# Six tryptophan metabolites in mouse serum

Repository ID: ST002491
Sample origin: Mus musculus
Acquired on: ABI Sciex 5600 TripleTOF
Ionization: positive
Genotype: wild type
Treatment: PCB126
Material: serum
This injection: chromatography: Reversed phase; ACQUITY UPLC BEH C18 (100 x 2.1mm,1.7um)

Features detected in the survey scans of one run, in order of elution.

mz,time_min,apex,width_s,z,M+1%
396.2624,11.76,2.6e2,21,-,-
55.9340,11.76,2.3e2,78,-,-
357.1925,11.80,9.0e2,10,-,-
389.2528,11.80,8.7e2,21,-,-
275.1269,11.80,4.5e2,12,-,-
517.3026,11.80,3.7e2,10,-,-
316.1815,11.80,3.6e2,21,-,-
72.9366,11.80,2.5e2,71,-,-
237.1489,11.84,1.4e3,10,-,-
277.1420,11.84,1.3e3,10,-,-
219.1388,11.84,4.5e2,14,-,-
268.1887,11.88,8.8e2,12,-,-
211.1701,11.88,6.8e2,12,-,-
289.2014,11.92,3.3e2,31,-,-
175.1484,11.92,2.3e2,12,-,-
437.2391,11.92,2.0e2,14,-,-
191.1285,11.92,1.7e2,29,-,-
261.1121,11.92,1.2e2,17,-,-
371.2078,11.96,1.5e3,10,-,-
158.1544,11.96,1.3e3,10,-,-
406.2440,11.96,1.2e3,10,-,-
407.2811,11.96,9.9e2,26,-,-
489.3146,11.96,8.8e2,40,-,-
329.1943,11.96,7.5e2,36,-,-
409.2816,11.96,6.7e2,10,-,-
299.1479,11.96,6.5e2,95,-,-
351.2379,11.96,4.8e2,31,-,-
211.0949,11.96,3.4e2,26,-,-
387.1999,11.96,3.2e2,21,-,-
299.1830,11.96,2.9e2,12,-,-
332.2130,11.96,2.4e2,17,-,-
68.9934,11.96,2.3e2,45,-,-
295.1538,11.96,2.0e2,17,-,-
142.9661,11.96,1.9e2,17,-,-
500.3800,11.96,1.7e2,14,-,-
295.1887,12.00,4.9e2,12,-,-
471.3121,12.00,4.8e2,38,-,-
533.3324,12.00,4.3e2,14,-,-
118.0861,12.00,3.8e2,100,-,-
468.3255,12.00,3.4e2,19,-,-
221.1520,12.00,3.1e2,21,-,-
252.1605,12.00,3.0e2,26,-,-
297.1438,12.00,2.1e2,17,-,-
265.1821,12.00,2.1e2,14,-,-
136.1121,12.00,1.6e2,17,-,-
255.1593,12.04,1.0e3,10,-,-
207.1382,12.04,5.6e2,10,-,-
279.1585,12.08,5.6e2,64,-,-
223.1702,12.08,4.4e2,17,-,-
55.0081,12.08,2.2e2,40,-,-
225.1484,12.08,1.7e2,14,-,-
342.2658,12.12,1.4e3,10,-,-
311.1849,12.12,1.2e3,14,1,35
53.0153,12.12,2.5e2,29,-,-
261.1476,12.16,1.8e3,7,-,-
267.1577,12.16,1.4e3,10,-,-
239.1649,12.16,1.1e3,17,-,-
221.1539,12.20,9.3e2,12,-,-
297.1724,12.20,5.4e2,14,-,-
197.0790,12.20,4.4e2,64,-,-
605.3129,12.20,2.8e2,19,-,-
163.0758,12.20,2.7e2,14,-,-
371.1038,12.20,2.7e2,48,-,-
139.1112,12.20,2.5e2,29,-,-
99.9686,12.20,1.8e2,17,-,-
534.3195,12.24,1.9e3,10,-,-
386.2915,12.24,1.8e3,14,-,-
429.2581,12.24,1.3e3,12,-,-
371.2590,12.24,1.1e3,17,-,-
289.1421,12.24,1.0e3,10,-,-
471.2372,12.24,8.9e2,10,-,-
517.3342,12.24,6.2e2,12,-,-
319.1614,12.24,5.9e2,95,-,-
309.2262,12.24,5.7e2,57,-,-
249.1485,12.24,5.5e2,43,-,-
293.1999,12.24,5.1e2,40,-,-
459.2580,12.24,5.0e2,33,-,-
214.1142,12.24,4.6e2,29,-,-
227.0891,12.24,3.9e2,57,-,-
138.9768,12.24,3.5e2,21,-,-
499.3022,12.24,2.7e2,19,-,-
265.1411,12.24,2.3e2,14,-,-
473.3267,12.28,1.6e3,14,1,34
496.3374,12.28,3.4e2,12,-,-
485.3279,12.32,1.7e3,12,1,35
455.3166,12.32,1.5e3,14,-,-
467.3188,12.32,9.6e2,17,1,49
525.3206,12.32,7.8e2,14,-,-
522.2889,12.32,7.6e2,10,-,-
255.1216,12.32,4.2e2,62,-,-
591.3693,12.32,2.5e2,19,-,-
331.2095,12.36,1.8e3,21,-,-
497.3266,12.36,1.5e3,36,-,-
437.3089,12.36,1.1e3,14,1,38
294.2047,12.36,7.9e2,26,-,-
275.1634,12.36,6.2e2,19,-,-
421.3124,12.36,5.7e2,21,-,-
482.3275,12.36,5.1e2,36,-,-
623.3210,12.36,4.5e2,38,-,-
383.2075,12.36,4.5e2,12,-,-
